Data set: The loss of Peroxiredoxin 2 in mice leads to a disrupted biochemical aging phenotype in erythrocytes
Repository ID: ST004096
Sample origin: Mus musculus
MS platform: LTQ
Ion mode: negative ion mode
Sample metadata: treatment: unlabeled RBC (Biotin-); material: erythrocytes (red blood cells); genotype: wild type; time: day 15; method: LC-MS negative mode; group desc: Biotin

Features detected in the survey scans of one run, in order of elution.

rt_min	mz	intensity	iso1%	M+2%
5.29	393.0	6.9e3	-	-
5.29	465.4	6.7e3	-	-
5.29	862.3	6.3e3	-	-
5.29	653.6	5.8e3	-	-
5.29	394.1	5.2e3	-	-
5.30	272.4	1.3e4	-	-
5.30	515.0	1.2e4	-	-
5.30	497.3	1.1e4	-	-
5.30	630.9	9.4e3	-	-
5.30	294.2	9.1e3	-	-
5.30	363.1	9.0e3	-	-
5.30	795.2	8.5e3	-	-
5.30	661.1	7.6e3	57	-
5.30	379.2	7.3e3	-	-
5.30	132.2	6.7e3	-	-
5.30	519.5	6.4e3	49	-
5.30	858.2	6.3e3	-	-
5.30	202.2	6.1e3	-	-
5.30	231.1	5.9e3	-	-
5.30	623.7	5.5e3	-	-
5.30	481.4	5.0e3	-	-
5.30	208.2	5.0e3	-	-
5.30	541.5	4.9e3	-	-
5.30	543.1	4.4e3	-	-
5.30	495.2	3.6e3	-	-
5.30	806.1	3.0e3	-	-
5.30	771.0	2.4e3	-	-
5.30	156.2	1.9e3	-	-
5.30	603.4	1.8e3	-	-
5.31	485.7	1.3e4	-	-
5.31	464.5	1.0e4	-	-
5.31	776.0	9.7e3	-	-
5.31	401.1	9.0e3	-	-
5.31	807.4	7.1e3	-	-
5.31	501.1	6.7e3	-	-
5.31	334.5	6.4e3	-	-
5.31	244.4	5.9e3	-	-
5.31	472.4	5.6e3	-	-
5.31	789.5	4.2e3	68	-
5.31	621.7	3.6e3	-	-
